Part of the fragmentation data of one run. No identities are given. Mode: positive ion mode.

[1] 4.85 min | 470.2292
++++, over 70%	345.1447
+++, 30 to 70%	209.0792
++, 10 to 30%	346.1485	180.1039	344.1718	301.1508	123.0415	267.1216	311.1441	193.0858

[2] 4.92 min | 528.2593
++++, over 70%	337.2505
+++, 30 to 70%	309.2539	355.2608	462.2645	319.2393	206.0795	430.2915	412.2832
++, 10 to 30%	227.1412	209.1304

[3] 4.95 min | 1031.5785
++++, over 70%	462.2620
+++, 30 to 70%	480.2720	498.2827	463.2653
++, 10 to 30%	481.2761	337.2495	516.2932
+, up to 10%	499.2862	464.2639	1031.5786

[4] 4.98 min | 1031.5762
++++, over 70%	462.2614
+++, 30 to 70%	480.2723
++, 10 to 30%	463.2628	498.2820	464.2864	337.2460	481.2753	303.1683	516.2889	499.2814

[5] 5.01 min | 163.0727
++++, over 70%	105.0321
++, 10 to 30%	77.0372	95.0469
+, up to 10%	106.0397

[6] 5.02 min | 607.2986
++++, over 70%	180.0980
++, 10 to 30%	301.1476	303.1634	484.2317	182.0772	482.2169	181.1011
+, up to 10%	287.1326	124.0732	164.0662

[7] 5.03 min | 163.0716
++++, over 70%	105.0327
+++, 30 to 70%	77.0379
++, 10 to 30%	95.0467	106.0332
+, up to 10%	103.0509	130.0731

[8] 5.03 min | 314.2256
++++, over 70%	85.0270
+++, 30 to 70%	212.1958
++, 10 to 30%	255.1533	314.2270	213.1995	157.0463	155.1392	153.1251
+, up to 10%	229.1291	144.0974

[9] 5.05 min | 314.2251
++++, over 70%	85.0267
+++, 30 to 70%	212.1958
++, 10 to 30%	314.2238	255.1514	144.0986
+, up to 10%	157.0470	253.1356	123.0777	213.1991	229.1274

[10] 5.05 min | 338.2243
++++, over 70%	85.0270
+++, 30 to 70%	338.2240
++, 10 to 30%	279.1522	149.1295	166.0821	144.0980	177.1215	124.0717	192.0955	79.0531

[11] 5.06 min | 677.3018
++++, over 70%	192.0974
++, 10 to 30%	264.0802	343.1573	301.1472	429.1562	357.1733	554.2345	166.0839	193.0996	299.1304

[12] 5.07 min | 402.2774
++++, over 70%	402.2777
+++, 30 to 70%	155.1405
++, 10 to 30%	163.1451	137.1302	95.0845	121.0994	144.0994	181.1562	325.1939	199.1660

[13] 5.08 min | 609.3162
++++, over 70%	180.0984
+++, 30 to 70%	303.1645
++, 10 to 30%	484.2352	182.0785	301.1497	181.1023
+, up to 10%	287.1339	304.1672	124.0751	485.2395

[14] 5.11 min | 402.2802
++++, over 70%	402.2796
+++, 30 to 70%	155.1410	163.1462
++, 10 to 30%	137.1304	181.1563	199.1661	121.1002	95.0850	107.0856	144.0994

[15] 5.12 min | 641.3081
++++, over 70%	308.1089	180.0995
+++, 30 to 70%	398.2015
++, 10 to 30%	303.1671	206.0777	208.0938	301.1524	280.1153	393.1595	309.1110

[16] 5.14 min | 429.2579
++++, over 70%	427.2419
++, 10 to 30%	429.2569
+, up to 10%	162.1089	159.1145	209.0794	227.1411	185.1310	107.0833	121.0998	119.0837

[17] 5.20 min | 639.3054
++++, over 70%	308.1145	180.1025
+++, 30 to 70%	398.2094	396.1924	303.1729
++, 10 to 30%	514.2200	206.0822	301.1569	208.0973	280.1189

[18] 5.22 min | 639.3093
++++, over 70%	180.1036	308.1172
+++, 30 to 70%	301.1583
++, 10 to 30%	398.2117	309.1201	303.1729	396.1953	206.0842	514.2162	280.1213

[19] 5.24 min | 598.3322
++++, over 70%	412.2915
+++, 30 to 70%	337.2585	319.2479
++, 10 to 30%	413.2948	227.1468	338.2625	209.1357	158.0835
+, up to 10%	213.1684	199.1519

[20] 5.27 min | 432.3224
++++, over 70%	337.2620	412.2950
+++, 30 to 70%	319.2514	213.1694	199.1532	158.0856	209.1385	227.1491	159.1213	339.2773

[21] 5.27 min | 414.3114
++++, over 70%	337.2616	209.1378
+++, 30 to 70%	227.1493	319.2513	412.2961	213.1696	199.1534	159.1205	185.1378	157.1052

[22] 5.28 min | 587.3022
++++, over 70%	463.2214	462.2143
+++, 30 to 70%	464.2271
++, 10 to 30%	343.1750	360.2177	404.2070	419.2313	344.1832	390.1915	585.2852

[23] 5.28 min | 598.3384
++++, over 70%	412.2964
+++, 30 to 70%	337.2641	413.2965	504.2748	338.2641
++, 10 to 30%	166.0919	319.2538	209.1392	227.1499	430.3051

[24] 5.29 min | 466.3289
++++, over 70%	412.2961	337.2621
+++, 30 to 70%	319.2511	227.1495	209.1385	413.2993
++, 10 to 30%	213.1700	158.0857	338.2654	199.1539

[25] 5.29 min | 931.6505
++++, over 70%	412.2964
+++, 30 to 70%	430.3075
++, 10 to 30%	466.3291	413.3000	448.3183	337.2624	431.3107
+, up to 10%	467.3326	449.3216	338.2657

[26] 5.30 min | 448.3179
++++, over 70%	337.2620	412.2959
+++, 30 to 70%	319.2510	227.1501	209.1379	213.1707	158.0860
++, 10 to 30%	199.1533	211.1547	413.3008

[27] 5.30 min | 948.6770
++++, over 70%	466.3295	412.2968	430.3076
+++, 30 to 70%	488.3118	448.3188
++, 10 to 30%	467.3325	431.3112	413.3004	449.3216	337.2631

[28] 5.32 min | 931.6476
++++, over 70%	412.2947
+++, 30 to 70%	430.3056	466.3275
++, 10 to 30%	413.2987	448.3171	337.2601	431.3086
+, up to 10%	467.3289	449.3214	338.2651

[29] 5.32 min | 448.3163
++++, over 70%	339.2759	414.3104
+++, 30 to 70%	321.2661	201.1684	412.2947	158.0847	337.2609	213.1686	161.1362	175.1529

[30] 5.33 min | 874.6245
++++, over 70%	412.2948
+++, 30 to 70%	430.3055
++, 10 to 30%	413.2983	337.2612	466.3271	448.3169	431.3099
+, up to 10%	338.2637	414.3043	449.3192

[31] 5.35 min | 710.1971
++++, over 70%	133.0896
+++, 30 to 70%	177.1168	89.0624	124.0840	102.0702
++, 10 to 30%	146.0978	87.0468	144.0805	155.1031	166.0936

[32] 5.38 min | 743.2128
++++, over 70%	133.0891
+++, 30 to 70%	89.0621	177.1160	124.0837
++, 10 to 30%	102.0701	146.0970	155.1024	221.1425	166.0935	87.0469

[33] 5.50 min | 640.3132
++++, over 70%	412.2722
+++, 30 to 70%	337.2429
++, 10 to 30%	413.2761	301.1455	319.2332	133.0819	227.1364	338.2466	177.1069	209.1259

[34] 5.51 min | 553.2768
++++, over 70%	133.0824	553.2769	177.1072
+++, 30 to 70%	89.0571	144.0727	102.0648	166.0854
++, 10 to 30%	124.0764	221.1314	85.0268

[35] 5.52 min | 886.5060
++++, over 70%	133.0824
+++, 30 to 70%	177.1072	89.0577
++, 10 to 30%	102.0653	124.0764	221.1311	146.0899	166.0852	199.1192	80.0524

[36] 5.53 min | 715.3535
++++, over 70%	133.0796
+++, 30 to 70%	216.0876	89.0559	177.1035	102.0628	124.0745
++, 10 to 30%	329.1656	87.0406	146.0866	73.0253

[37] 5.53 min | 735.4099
++++, over 70%	133.0797
+++, 30 to 70%	177.1034	89.0559	124.0747
++, 10 to 30%	102.0631	146.0873	144.0695	221.1271	166.0822	155.0915

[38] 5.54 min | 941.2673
++++, over 70%	133.0796
+++, 30 to 70%	89.0557	177.1032
++, 10 to 30%	124.0749	102.0629	144.0705	87.0410	146.0867	155.0916	221.1273

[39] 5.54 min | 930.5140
++++, over 70%	133.0794
+++, 30 to 70%	89.0554	177.1039	124.0750
++, 10 to 30%	102.0633	166.0815	221.1251	144.0713	155.0919	146.0858

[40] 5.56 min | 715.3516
++++, over 70%	216.0861	133.0799	89.0562
+++, 30 to 70%	177.1029	329.1627
++, 10 to 30%	102.0628	124.0748	209.0682	105.0615	146.0860

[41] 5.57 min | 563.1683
++++, over 70%	133.0792	89.0553
+++, 30 to 70%	177.1027	102.0620	124.0743
++, 10 to 30%	73.0251	146.0859	87.0399	80.0502
+, up to 10%	131.0627

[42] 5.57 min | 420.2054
++++, over 70%	295.1288
++, 10 to 30%	166.0784	296.1313	130.0584
+, up to 10%	180.0931	123.0741	280.1074	109.0959	124.0691	159.1090

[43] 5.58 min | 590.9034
++++, over 70%	133.0806	89.0565
+++, 30 to 70%	102.0636	177.1050	124.0761
++, 10 to 30%	73.0260	146.0883	87.0409	80.0516	343.1520

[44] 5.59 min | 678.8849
++++, over 70%	133.0805
+++, 30 to 70%	89.0568	177.1052	124.0760
++, 10 to 30%	102.0639	146.0878	144.0718	73.0262	80.0520	166.0836

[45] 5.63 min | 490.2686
++++, over 70%	357.2684
++, 10 to 30%	358.2722
+, up to 10%	161.1277	397.2588	149.1281	135.1136	215.1738	181.1183	243.2034	175.1442

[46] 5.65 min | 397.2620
++++, over 70%	397.2625
++, 10 to 30%	357.2690
+, up to 10%	135.1143	107.0832	119.0848	215.1729	161.1292	145.0981	149.1269	95.0846

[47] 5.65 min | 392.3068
++++, over 70%	372.2519	354.2419
+++, 30 to 70%	357.2702	159.1128	336.2309	145.0976
++, 10 to 30%	147.1130	146.1007	353.2393	161.1287

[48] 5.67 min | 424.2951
++++, over 70%	371.2493
+++, 30 to 70%	353.2386
++, 10 to 30%	372.2529	335.2288
+, up to 10%	354.2430	229.1535	336.2319	211.1423	159.1124	245.1478

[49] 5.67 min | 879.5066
++++, over 70%	371.2494
+++, 30 to 70%	357.2705
++, 10 to 30%	372.2535	353.2392	358.2734
+, up to 10%	373.2610	389.2590	339.2623	354.2424	335.2291

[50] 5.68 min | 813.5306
++++, over 70%	371.2493
++, 10 to 30%	353.2394	372.2528	373.2641	355.2538
+, up to 10%	335.2286	354.2430	356.2591	374.2659	389.2578

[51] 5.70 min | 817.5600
++++, over 70%	355.2544
+++, 30 to 70%	373.2643
++, 10 to 30%	356.2576	374.2676
+, up to 10%	337.2446	357.2608	375.2707	245.1477	391.2740	319.2342

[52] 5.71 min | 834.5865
++++, over 70%	373.2643	355.2543
+++, 30 to 70%	426.3103
++, 10 to 30%	374.2675	431.2658	356.2577
+, up to 10%	391.2747	427.3136	375.2710	817.5600

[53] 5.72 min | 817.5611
++++, over 70%	355.2546
+++, 30 to 70%	373.2646
++, 10 to 30%	356.2579	374.2679
+, up to 10%	337.2442	357.2609	245.1476	375.2708	319.2346	391.2741

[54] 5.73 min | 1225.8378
++++, over 70%	373.2648
+++, 30 to 70%	355.2544
++, 10 to 30%	374.2682	817.5604	356.2581	818.5642
+, up to 10%	391.2744	799.5505	819.5676	375.2707

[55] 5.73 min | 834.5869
++++, over 70%	355.2546	373.2645
++, 10 to 30%	426.3106	374.2679	356.2579	431.2660
+, up to 10%	391.2755	427.3137	337.2439	375.2704

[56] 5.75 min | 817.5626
++++, over 70%	355.2549
+++, 30 to 70%	373.2647
++, 10 to 30%	356.2587	374.2683
+, up to 10%	337.2450	357.2610	371.2482	245.1470	319.2346	375.2697

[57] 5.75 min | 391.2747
++++, over 70%	355.2545
+++, 30 to 70%	213.1594
++, 10 to 30%	159.1132	356.2564	145.0976	147.1132	199.1429	133.0984	131.0819	161.1285

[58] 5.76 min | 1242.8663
++++, over 70%	589.2864
+++, 30 to 70%	426.3109	373.2643	587.2733	590.2905	343.1576	591.2983	817.5618
++, 10 to 30%	355.2552	588.2737

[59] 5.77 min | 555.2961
++++, over 70%	555.2961
++, 10 to 30%	85.0267	333.1982	130.0835	144.0988
+, up to 10%	183.0608	274.1045	189.1587	203.1735	122.0246

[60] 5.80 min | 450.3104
++++, over 70%	414.2902
+++, 30 to 70%	339.2602	321.2502	201.1591	415.2939
++, 10 to 30%	215.1744	158.0774	161.1288	175.1440	340.2638

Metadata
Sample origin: Homo sapiens
Instrument: maXis
Material: feces (swab extract)
Method: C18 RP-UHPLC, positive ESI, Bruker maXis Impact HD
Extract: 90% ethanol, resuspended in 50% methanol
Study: feeding study
Repository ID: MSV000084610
